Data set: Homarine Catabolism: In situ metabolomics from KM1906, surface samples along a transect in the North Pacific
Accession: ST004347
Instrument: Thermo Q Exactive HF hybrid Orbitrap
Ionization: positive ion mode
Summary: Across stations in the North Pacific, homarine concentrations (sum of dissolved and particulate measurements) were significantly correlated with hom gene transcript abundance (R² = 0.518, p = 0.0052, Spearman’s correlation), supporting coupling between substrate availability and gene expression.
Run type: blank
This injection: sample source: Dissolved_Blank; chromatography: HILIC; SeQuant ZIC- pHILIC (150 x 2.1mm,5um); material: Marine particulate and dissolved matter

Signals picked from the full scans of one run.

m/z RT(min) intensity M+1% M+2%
127.050 3.57 2.5e4 - -
153.091 3.57 2.1e4 - -
493.328 3.57 2.1e4 - -
339.088 3.57 1.7e4 - -
185.092 3.59 6.0e4 - -
168.946 3.59 2.5e4 - -
536.166 3.59 2.3e4 - -
155.118 3.59 2.1e4 - -
143.082 3.59 1.9e4 - -
139.061 3.59 1.6e4 - -
141.038 3.60 8.3e4 - -
151.116 3.60 2.5e4 - -
233.056 3.60 2.2e4 - -
158.081 3.60 1.8e4 - -
391.961 3.60 1.7e4 - -
73.066 3.60 1.6e4 - -
126.075 3.60 1.6e4 - -
208.170 3.62 2.0e4 - -
75.056 3.63 8.1e4 - -
123.027 3.63 5.9e4 - -
132.003 3.63 2.2e4 - -
112.040 3.65 2.6e4 - -
121.051 3.66 4.2e4 - -
218.045 3.66 2.7e4 - -
266.092 3.66 1.9e4 - -
178.070 3.66 1.8e4 - -
138.066 3.68 6.7e4 - -
174.075 3.68 2.3e4 - -
193.061 3.68 1.9e4 - -
113.060 3.68 1.6e4 - -
151.058 3.69 8.3e4 - -
216.095 3.69 3.3e4 - -
171.102 3.69 2.3e4 - -
316.285 3.69 2.1e4 - -
170.071 3.69 2.1e4 - -
428.276 3.69 1.8e4 - -
176.034 3.71 5.3e4 - -
176.001 3.71 2.3e4 - -
73.066 3.71 2.0e4 - -
170.154 3.71 1.8e4 - -
132.045 3.72 7.4e4 - -
98.061 3.72 6.8e4 - -
290.269 3.72 5.1e4 - -
253.097 3.72 3.1e4 - -
151.097 3.72 2.6e4 - -
84.058 3.72 2.6e4 - -
357.099 3.72 2.1e4 - -
147.081 3.72 1.9e4 - -
281.092 3.72 1.7e4 - -
259.072 3.72 1.6e4 - -
190.964 3.74 8.5e4 - -
105.045 3.74 4.2e4 - -
269.092 3.74 1.6e4 - -
155.107 3.74 1.6e4 - -
230.045 3.75 2.8e4 - -
137.107 3.75 2.4e4 - -
178.123 3.75 2.0e4 - -
179.064 3.75 1.9e4 - -
156.991 3.75 1.8e4 - -
136.062 3.75 1.6e4 - -
188.966 3.77 9.1e4 - -
218.081 3.77 4.8e4 - -
335.979 3.77 4.3e4 - -
244.072 3.77 2.9e4 - -
154.086 3.77 2.4e4 - -
158.081 3.77 1.9e4 - -
157.097 3.77 1.8e4 - -
297.041 3.77 1.7e4 - -
78.956 3.77 1.7e4 - -
136.039 3.78 1.0e5 - -
161.005 3.78 1.0e5 - -
117.074 3.78 4.9e4 - -
152.034 3.78 4.4e4 - -
186.055 3.78 2.1e4 - -
521.359 3.78 2.0e4 - -
388.212 3.78 1.8e4 - -
125.096 3.78 1.6e4 - -
111.064 3.80 1.0e5 - -
268.072 3.80 2.2e4 - -
128.071 3.80 2.1e4 - -
145.016 3.80 1.8e4 - -
117.041 3.80 1.8e4 - -
428.276 3.80 1.7e4 - -
84.058 3.81 2.2e4 - -
60.058 3.81 1.9e4 - -
159.999 3.83 6.1e4 - -
178.061 3.83 1.9e4 - -
269.056 3.83 1.7e4 - -
478.866 3.85 2.9e4 - -
318.301 3.85 1.7e4 - -
121.040 3.86 7.6e4 - -
180.029 3.86 3.4e4 - -
233.186 3.86 2.4e4 - -
148.039 3.88 5.1e4 - -
182.118 3.88 4.4e4 - -
208.181 3.88 1.8e4 - -
134.080 3.88 1.7e4 - -
157.170 3.88 1.7e4 - -
84.045 3.88 1.6e4 - -
92.050 3.89 6.6e4 - -
